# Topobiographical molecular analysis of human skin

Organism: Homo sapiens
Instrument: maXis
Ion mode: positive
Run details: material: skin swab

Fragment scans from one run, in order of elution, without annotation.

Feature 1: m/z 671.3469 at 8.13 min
{"mzs": [668.4171, 651.4849, 639.4449, 619.4865, 483.3634, 401.2121, 383.2025, 378.2018, 227.1274, 213.1086, 178.0907, 177.0869, 150.0676, 105.0314], "intensities": [45, 43, 70, 58, 52, 100, 88, 46, 79, 73, 64, 45, 42, 58]}

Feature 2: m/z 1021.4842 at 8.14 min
{"mzs": [819.4075, 818.4006, 817.3967, 800.3865, 799.3888, 677.3558, 496.2547, 477.2408, 423.1965, 378.1918, 377.1920, 177.0903, 112.0472, 111.0430], "intensities": [20, 22, 73, 57, 100, 29, 18, 24, 20, 20, 20, 34, 18, 20]}

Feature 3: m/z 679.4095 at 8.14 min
{"mzs": [677.4264, 545.8520, 525.1183, 367.1408, 366.1372, 365.1331, 365.0485, 339.1092, 338.1059, 337.1024, 327.1582, 291.0746, 254.1411, 133.0831], "intensities": [3, 3, 4, 5, 24, 100, 3, 3, 10, 53, 3, 4, 3, 3]}

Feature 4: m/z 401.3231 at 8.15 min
{"mzs": [399.3035, 399.2485, 385.3922, 365.3145, 299.1550, 292.2685, 291.2666, 255.1995, 246.1044, 189.1244, 159.1122, 137.1363, 135.0766, 121.1019], "intensities": [37, 58, 27, 35, 39, 31, 100, 26, 25, 23, 31, 24, 25, 23]}

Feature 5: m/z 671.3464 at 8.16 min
{"mzs": [652.4573, 413.2138, 399.1977, 396.2003, 337.2278, 304.1907, 277.2118, 177.0874, 163.0756, 149.0560, 121.0647, 107.0820, 106.0374, 95.0860], "intensities": [67, 57, 100, 74, 55, 55, 55, 64, 71, 83, 60, 57, 64, 57]}

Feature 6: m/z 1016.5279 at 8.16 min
{"mzs": [1000.5469, 999.5402, 817.3964, 800.3939, 799.3836, 778.4083, 777.4036, 577.2906, 377.1960, 255.1589, 201.1121, 177.0891, 111.0436, 105.0322], "intensities": [39, 71, 61, 37, 98, 63, 100, 27, 32, 28, 38, 79, 31, 39]}

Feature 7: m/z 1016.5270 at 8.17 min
{"mzs": [1001.5491, 1000.5407, 999.5463, 817.3973, 800.3866, 799.3832, 778.4111, 777.4024, 377.1963, 311.1382, 255.1555, 201.1103, 177.0889, 105.0326], "intensities": [26, 33, 58, 49, 33, 83, 39, 100, 35, 24, 25, 57, 72, 25]}

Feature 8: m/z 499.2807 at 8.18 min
{"mzs": [497.4232, 484.3540, 466.3589, 465.3524, 452.3639, 377.1806, 356.3525, 259.8619, 241.0991, 227.1239, 200.0925, 177.0881, 149.0915, 125.0609], "intensities": [13, 9, 21, 100, 9, 10, 10, 10, 10, 15, 11, 25, 16, 20]}

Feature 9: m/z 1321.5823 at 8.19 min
{"mzs": [1319.6866, 1318.6821, 1317.6843, 1316.6847, 946.4442, 945.4467, 799.3834, 745.3373, 577.2969, 378.1971, 377.1928, 201.1096, 178.0936, 177.0894], "intensities": [30, 84, 100, 30, 22, 37, 30, 25, 22, 41, 88, 29, 22, 84]}

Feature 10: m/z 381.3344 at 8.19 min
{"mzs": [261.2603, 255.2038, 233.2223, 223.1417, 201.1611, 173.1315, 159.1143, 147.1174, 145.0985, 143.0828, 141.1616, 133.0975, 129.0674, 105.0689], "intensities": [52, 49, 44, 57, 39, 57, 93, 41, 100, 43, 54, 58, 39, 54]}

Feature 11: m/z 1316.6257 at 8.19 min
{"mzs": [745.3358, 578.3031, 577.2948, 401.2149, 383.2049, 379.1980, 378.1967, 377.1940, 255.1573, 201.1098, 183.0997, 178.0934, 177.0895, 105.0318], "intensities": [6, 6, 13, 16, 11, 7, 27, 97, 13, 24, 9, 17, 100, 14]}

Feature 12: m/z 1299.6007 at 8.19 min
{"mzs": [978.5159, 977.5102, 777.4049, 578.3013, 577.2986, 401.2134, 383.2021, 378.1963, 377.1939, 255.1571, 201.1098, 178.0926, 177.0889, 105.0313], "intensities": [11, 14, 21, 12, 25, 11, 10, 16, 85, 13, 15, 13, 100, 11]}

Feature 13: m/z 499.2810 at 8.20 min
{"mzs": [497.3793, 497.3372, 496.3951, 496.3463, 479.3701, 465.3540, 294.8150, 241.1733, 227.1197, 177.0904, 175.1056, 157.0740, 149.0196, 131.0860], "intensities": [100, 70, 59, 62, 65, 62, 59, 81, 70, 68, 62, 65, 59, 65]}

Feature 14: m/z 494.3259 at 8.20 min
{"mzs": [356.2807, 355.2834, 335.3429, 239.1429, 225.1107, 209.0810, 198.1231, 187.1364, 178.0908, 177.0894, 121.0625, 111.0413, 105.0296, 101.0549], "intensities": [8, 13, 8, 10, 9, 8, 9, 8, 26, 100, 15, 8, 20, 8]}

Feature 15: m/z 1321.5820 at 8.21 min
{"mzs": [1319.6857, 1318.6830, 1317.6842, 1316.6772, 999.4862, 945.4428, 799.3801, 745.3397, 545.2262, 378.1949, 377.1919, 201.1099, 178.0947, 177.0885], "intensities": [35, 71, 100, 34, 17, 25, 21, 22, 17, 20, 56, 15, 20, 70]}

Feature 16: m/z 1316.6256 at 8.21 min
{"mzs": [945.4457, 745.3361, 711.3533, 577.2986, 401.2150, 383.2043, 378.1968, 377.1927, 255.1579, 201.1099, 183.1003, 178.0897, 177.0891, 105.0315], "intensities": [11, 7, 7, 16, 13, 9, 28, 100, 24, 30, 12, 15, 90, 15]}

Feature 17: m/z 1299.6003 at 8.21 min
{"mzs": [1107.5613, 977.4957, 779.4142, 778.4039, 777.3995, 578.3006, 577.2966, 379.2092, 378.1961, 377.1948, 311.1535, 178.0937, 177.0886, 111.0429], "intensities": [8, 19, 7, 12, 23, 14, 14, 8, 25, 73, 10, 11, 100, 12]}

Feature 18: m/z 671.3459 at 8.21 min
{"mzs": [669.7988, 669.2924, 652.4464, 483.3675, 414.2124, 413.2159, 378.1934, 243.1501, 227.1238, 178.0910, 177.0897, 123.0804, 105.0324, 95.0919], "intensities": [49, 52, 38, 87, 49, 62, 42, 58, 69, 84, 100, 56, 82, 35]}

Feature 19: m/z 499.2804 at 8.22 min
{"mzs": [451.3664, 449.3623, 361.2065, 357.2800, 356.2849, 341.2961, 338.2617, 319.1238, 301.2641, 241.1069, 213.1134, 179.0947, 177.0902, 95.0865], "intensities": [29, 34, 30, 28, 29, 32, 28, 38, 33, 53, 29, 32, 100, 26]}

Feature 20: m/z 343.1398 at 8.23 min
{"mzs": [341.2504, 341.1838, 323.2271, 311.2177, 300.2848, 297.1956, 289.2092, 269.1317, 211.1703, 167.1065, 164.0778, 163.0724, 155.2008, 105.0317], "intensities": [3, 3, 4, 4, 3, 4, 4, 4, 4, 5, 13, 100, 5, 59]}

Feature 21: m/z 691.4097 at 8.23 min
{"mzs": [689.4787, 653.4599, 483.3707, 416.2371, 415.2289, 397.2126, 269.8105, 229.1315, 227.1288, 221.1401, 209.0742, 149.0577, 125.0926, 111.0392], "intensities": [100, 89, 75, 52, 63, 99, 36, 46, 56, 56, 80, 46, 77, 33]}

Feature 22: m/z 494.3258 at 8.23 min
{"mzs": [491.3404, 423.3217, 355.2739, 343.2419, 283.2238, 275.1895, 191.1055, 183.1435, 178.0919, 177.0884, 155.0696, 129.0547, 105.0322, 101.0588], "intensities": [8, 7, 13, 7, 7, 7, 10, 7, 17, 100, 10, 17, 18, 8]}

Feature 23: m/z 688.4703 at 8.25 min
{"mzs": [655.4656, 654.4612, 653.4581, 484.3679, 483.3646, 416.2358, 415.2291, 398.2216, 397.2195, 228.1308, 227.1263, 171.0998, 125.0940, 97.0981], "intensities": [11, 23, 82, 33, 75, 28, 86, 25, 85, 15, 100, 18, 42, 12]}

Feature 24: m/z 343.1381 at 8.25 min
{"mzs": [341.2998, 327.0750, 311.2038, 310.2050, 307.1451, 301.1502, 299.3074, 298.3037, 291.1566, 199.1402, 164.0765, 163.0730, 106.0361, 105.0323], "intensities": [5, 3, 4, 4, 4, 4, 4, 4, 4, 4, 17, 100, 4, 42]}

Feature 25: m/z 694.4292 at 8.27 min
{"mzs": [692.4460, 691.4980, 691.4248, 397.2244, 381.1047, 365.1359, 353.0760, 337.1044, 322.2141, 227.1221, 177.0869, 155.0993, 135.1136, 117.0902], "intensities": [31, 34, 27, 27, 31, 31, 65, 100, 25, 32, 34, 29, 24, 35]}

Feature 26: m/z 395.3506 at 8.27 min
{"mzs": [393.3480, 275.2707, 248.2422, 241.1915, 195.1183, 187.1445, 185.1292, 145.1047, 139.1482, 138.1369, 111.1146, 109.0999, 107.0825, 85.0060], "intensities": [77, 92, 87, 90, 74, 87, 87, 69, 69, 72, 100, 69, 77, 69]}

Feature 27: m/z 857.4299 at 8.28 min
{"mzs": [854.5229, 853.5123, 745.3300, 546.2344, 545.2382, 481.2736, 369.1480, 314.2360, 313.2337, 201.1099, 178.0902, 177.0888, 111.0427, 105.0319], "intensities": [15, 16, 31, 27, 28, 17, 21, 14, 20, 15, 15, 100, 19, 16]}

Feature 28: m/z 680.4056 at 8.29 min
{"mzs": [663.4070, 541.3755, 378.1956, 377.1946, 366.1371, 365.1346, 342.2652, 341.2672, 338.1059, 337.1036, 201.1104, 177.0887, 111.0416, 105.0322], "intensities": [9, 15, 9, 34, 15, 100, 18, 59, 9, 79, 7, 51, 10, 14]}

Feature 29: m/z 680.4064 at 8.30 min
{"mzs": [663.4090, 542.3722, 541.3691, 378.1956, 377.1946, 366.1356, 365.1336, 342.2741, 341.2643, 338.1028, 337.1020, 177.0894, 111.0423, 105.0331], "intensities": [13, 8, 8, 8, 36, 26, 100, 15, 55, 12, 50, 68, 10, 18]}

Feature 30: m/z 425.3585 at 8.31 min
{"mzs": [423.1942, 408.3677, 407.3657, 385.2803, 259.2386, 231.2066, 217.1915, 205.1929, 191.1768, 149.1298, 133.0984, 123.1136, 109.1009, 107.0816], "intensities": [56, 39, 100, 94, 41, 55, 61, 89, 41, 38, 77, 37, 45, 36]}

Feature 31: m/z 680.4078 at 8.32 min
{"mzs": [663.4073, 541.3728, 505.2395, 378.1968, 377.1925, 366.1361, 365.1334, 342.2690, 341.2656, 337.1017, 201.1129, 178.0914, 177.0885, 105.0315], "intensities": [24, 21, 8, 15, 49, 18, 67, 18, 66, 40, 9, 10, 100, 18]}

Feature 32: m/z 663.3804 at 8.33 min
{"mzs": [625.4680, 483.3669, 455.3685, 388.2365, 387.2325, 378.1938, 377.1913, 369.2289, 342.2710, 341.2644, 227.1250, 178.0925, 177.0886, 105.0329], "intensities": [23, 22, 29, 15, 29, 18, 61, 24, 15, 67, 39, 23, 100, 22]}

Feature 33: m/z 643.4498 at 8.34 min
{"mzs": [627.4644, 626.4705, 625.4626, 484.3689, 483.3682, 455.3700, 388.2382, 387.2337, 369.2248, 314.2698, 313.2701, 245.1355, 227.1256, 143.1035], "intensities": [14, 38, 58, 15, 32, 38, 30, 100, 58, 13, 26, 32, 54, 17]}

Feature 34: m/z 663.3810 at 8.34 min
{"mzs": [626.4692, 625.4651, 541.3693, 387.2365, 378.1993, 377.1895, 369.2227, 342.2696, 341.2650, 245.1359, 227.1267, 178.0930, 177.0881, 111.0428], "intensities": [14, 17, 13, 22, 18, 36, 13, 14, 69, 18, 17, 15, 100, 14]}

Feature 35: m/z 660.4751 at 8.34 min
{"mzs": [643.4662, 626.4666, 625.4660, 541.3683, 483.3593, 455.3727, 387.2357, 377.1947, 369.2238, 342.2728, 341.2673, 313.2673, 227.1250, 177.0887], "intensities": [15, 30, 43, 15, 23, 24, 68, 70, 16, 17, 92, 26, 34, 100]}

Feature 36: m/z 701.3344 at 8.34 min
{"mzs": [427.2357, 393.9715, 379.1998, 364.3687, 343.1535, 338.1034, 337.1034, 271.0760, 267.1524, 193.1622, 164.0739, 163.0727, 133.0830, 95.0821], "intensities": [51, 47, 42, 49, 74, 68, 88, 42, 53, 40, 40, 100, 42, 46]}

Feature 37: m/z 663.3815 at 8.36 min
{"mzs": [625.4614, 542.3771, 541.3696, 505.2412, 483.3616, 387.2369, 378.1955, 377.1933, 365.1297, 342.2689, 341.2656, 178.0946, 177.0896, 105.0321], "intensities": [6, 6, 11, 7, 9, 8, 10, 53, 8, 22, 80, 13, 100, 22]}

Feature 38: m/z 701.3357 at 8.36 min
{"mzs": [611.3626, 373.2801, 360.1772, 343.1447, 337.1009, 273.2372, 267.1555, 261.1261, 246.1198, 163.0717, 143.0828, 123.9340, 107.0799, 105.0334], "intensities": [22, 22, 24, 28, 100, 25, 27, 23, 21, 52, 20, 20, 24, 40]}

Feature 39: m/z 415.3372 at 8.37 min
{"mzs": [413.2621, 413.1759, 407.2980, 401.2091, 397.3475, 297.2607, 295.2314, 229.1947, 225.1703, 184.1178, 159.1152, 147.1229, 125.0631, 121.0975], "intensities": [60, 56, 52, 100, 79, 52, 54, 52, 62, 58, 50, 58, 50, 50]}

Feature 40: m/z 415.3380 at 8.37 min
{"mzs": [413.3692, 413.2643, 413.1803, 399.3525, 397.3456, 379.3265, 173.1275, 159.1163, 141.0921, 131.0860, 121.0997, 109.1001, 106.0701, 91.0507], "intensities": [37, 27, 34, 36, 100, 37, 33, 45, 30, 30, 29, 32, 28, 26]}

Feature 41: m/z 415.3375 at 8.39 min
{"mzs": [413.1831, 401.2143, 397.3452, 275.1863, 271.2003, 262.2647, 201.1121, 151.1068, 142.1094, 131.0791, 129.0679, 109.0994, 105.0692, 101.0609], "intensities": [47, 100, 44, 34, 51, 36, 40, 32, 32, 32, 40, 62, 38, 32]}

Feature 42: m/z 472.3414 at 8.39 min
{"mzs": [472.3414, 452.6684, 395.3125, 366.1393, 338.2691, 284.1909, 283.1870, 199.1696, 173.0647, 172.0623, 171.0627, 153.0531, 125.0559, 99.0760], "intensities": [15, 7, 9, 7, 7, 14, 19, 8, 10, 11, 100, 36, 16, 7]}

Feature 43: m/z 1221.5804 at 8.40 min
{"mzs": [1082.4844, 1081.4535, 1019.4990, 1018.5187, 1017.5829, 1000.4944, 999.4884, 845.4490, 799.3942, 746.3514, 236.1393, 183.0871, 177.0863, 105.0317], "intensities": [22, 19, 13, 12, 13, 65, 100, 13, 18, 13, 12, 12, 16, 17]}

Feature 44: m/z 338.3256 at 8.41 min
{"mzs": [322.3141, 321.3129, 303.3023, 279.2690, 268.2680, 254.2461, 233.2215, 212.1942, 198.1802, 184.1696, 135.1123, 123.1148, 111.1145, 100.0732], "intensities": [23, 100, 94, 18, 20, 20, 16, 18, 16, 19, 18, 18, 16, 20]}

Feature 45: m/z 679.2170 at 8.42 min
{"mzs": [664.4172, 542.3760, 541.3726, 505.2384, 378.1938, 377.1917, 366.1348, 365.1336, 341.2642, 338.1029, 337.1017, 177.0876, 111.0426, 105.0311], "intensities": [8, 6, 9, 6, 7, 29, 31, 100, 23, 11, 60, 59, 9, 19]}

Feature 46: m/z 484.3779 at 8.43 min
{"mzs": [231.0368, 213.1366, 213.0282, 212.1340, 211.1307, 193.1205, 175.1090, 165.1257, 147.1133, 134.1084, 129.0549, 113.0574, 101.0568, 99.0418], "intensities": [8, 13, 9, 15, 100, 27, 9, 13, 14, 6, 10, 8, 9, 9]}

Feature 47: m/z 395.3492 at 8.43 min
{"mzs": [393.3050, 275.2678, 241.1935, 195.1219, 161.1274, 159.1140, 157.0983, 147.1136, 145.1015, 134.1093, 133.0992, 131.0830, 111.1146, 105.0692], "intensities": [36, 36, 39, 42, 44, 60, 35, 60, 100, 36, 61, 48, 46, 40]}

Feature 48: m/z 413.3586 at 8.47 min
{"mzs": [411.3575, 396.3644, 395.3656, 353.3164, 301.1376, 245.1944, 233.2258, 177.1241, 177.0861, 173.1321, 161.1293, 159.1153, 133.0955, 105.0682], "intensities": [36, 45, 100, 10, 14, 11, 12, 26, 13, 12, 10, 31, 16, 10]}

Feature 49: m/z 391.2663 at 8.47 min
{"mzs": [347.3204, 279.1639, 251.0454, 195.1199, 173.1266, 167.0304, 159.1146, 150.0240, 149.9822, 149.1318, 149.0219, 147.1143, 145.0975, 121.0282], "intensities": [5, 4, 12, 6, 5, 20, 9, 6, 3, 3, 100, 5, 5, 23]}

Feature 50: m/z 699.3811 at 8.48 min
{"mzs": [697.5677, 597.3405, 545.2365, 497.3803, 467.5128, 415.2341, 397.2228, 380.2534, 378.1937, 178.0949, 177.0837, 147.1205, 105.0299, 99.0780], "intensities": [45, 41, 63, 48, 39, 66, 50, 42, 41, 63, 100, 38, 64, 36]}

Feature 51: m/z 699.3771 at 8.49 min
{"mzs": [697.5517, 697.4838, 697.4111, 626.4876, 402.0586, 381.1091, 380.2495, 365.1317, 361.2735, 233.0952, 227.1239, 178.0951, 177.0878, 101.0568], "intensities": [35, 38, 39, 34, 37, 46, 34, 60, 35, 34, 43, 37, 100, 43]}

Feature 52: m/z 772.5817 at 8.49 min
{"mzs": [755.5831, 517.3010, 513.3294, 431.3177, 391.2137, 365.1349, 353.2126, 326.8594, 298.1628, 235.1046, 211.1269, 155.1067, 139.9373, 117.0966], "intensities": [82, 38, 40, 50, 42, 100, 57, 43, 42, 45, 40, 38, 52, 40]}

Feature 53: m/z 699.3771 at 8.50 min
{"mzs": [697.4153, 633.4338, 629.5020, 356.2923, 355.2852, 343.1504, 339.0995, 337.1075, 311.2107, 177.0888, 174.1072, 163.0715, 155.1018, 105.0340], "intensities": [84, 59, 66, 61, 80, 59, 59, 80, 64, 77, 66, 100, 59, 91]}

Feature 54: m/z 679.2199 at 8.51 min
{"mzs": [677.4846, 675.4785, 667.5057, 484.8090, 421.3686, 377.1911, 367.1387, 366.1349, 365.1331, 355.2837, 338.1054, 337.1013, 177.0903, 157.1213], "intensities": [4, 3, 3, 3, 3, 4, 6, 36, 100, 4, 9, 56, 5, 5]}

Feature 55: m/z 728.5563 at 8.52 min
{"mzs": [712.5764, 711.5732, 709.4923, 692.4799, 521.3769, 483.3740, 454.2454, 453.2464, 348.2065, 338.1080, 337.1040, 253.1466, 227.1253, 176.1410], "intensities": [15, 21, 16, 11, 12, 13, 13, 14, 9, 19, 100, 9, 17, 9]}

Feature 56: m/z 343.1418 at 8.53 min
{"mzs": [341.2739, 327.0765, 316.8974, 221.1312, 170.9397, 164.0765, 163.0735, 106.0312, 105.0301], "intensities": [4, 4, 3, 4, 4, 15, 100, 4, 37]}

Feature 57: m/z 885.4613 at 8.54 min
{"mzs": [746.3392, 745.3394, 599.2820, 573.3929, 572.4000, 563.3632, 546.2373, 545.2322, 542.3688, 400.2470, 399.1795, 369.1607, 270.1797, 177.0901], "intensities": [21, 53, 55, 28, 48, 47, 24, 80, 26, 21, 31, 32, 22, 100]}

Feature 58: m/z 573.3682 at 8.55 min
{"mzs": [571.4748, 528.9879, 443.3894, 295.2238, 277.2156, 247.2503, 227.1967, 227.1736, 225.0421, 201.1147, 149.1313, 147.0699, 97.0247, 95.0821], "intensities": [60, 62, 60, 100, 60, 55, 93, 62, 65, 62, 55, 55, 60, 52]}

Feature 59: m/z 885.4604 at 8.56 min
{"mzs": [882.5289, 881.5306, 763.4556, 745.3385, 572.3896, 546.2317, 545.2310, 509.3055, 378.1917, 369.1579, 342.2724, 341.2654, 177.0895, 105.0321], "intensities": [35, 59, 45, 64, 84, 37, 96, 62, 48, 38, 45, 51, 100, 41]}

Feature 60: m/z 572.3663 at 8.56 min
{"mzs": [489.3199, 459.1678, 371.2089, 365.1315, 338.1010, 314.8481, 267.1394, 266.1400, 248.1303, 227.1944, 175.1026, 129.0544, 123.0746, 107.0800], "intensities": [55, 50, 55, 57, 55, 50, 64, 100, 73, 48, 48, 57, 50, 48]}
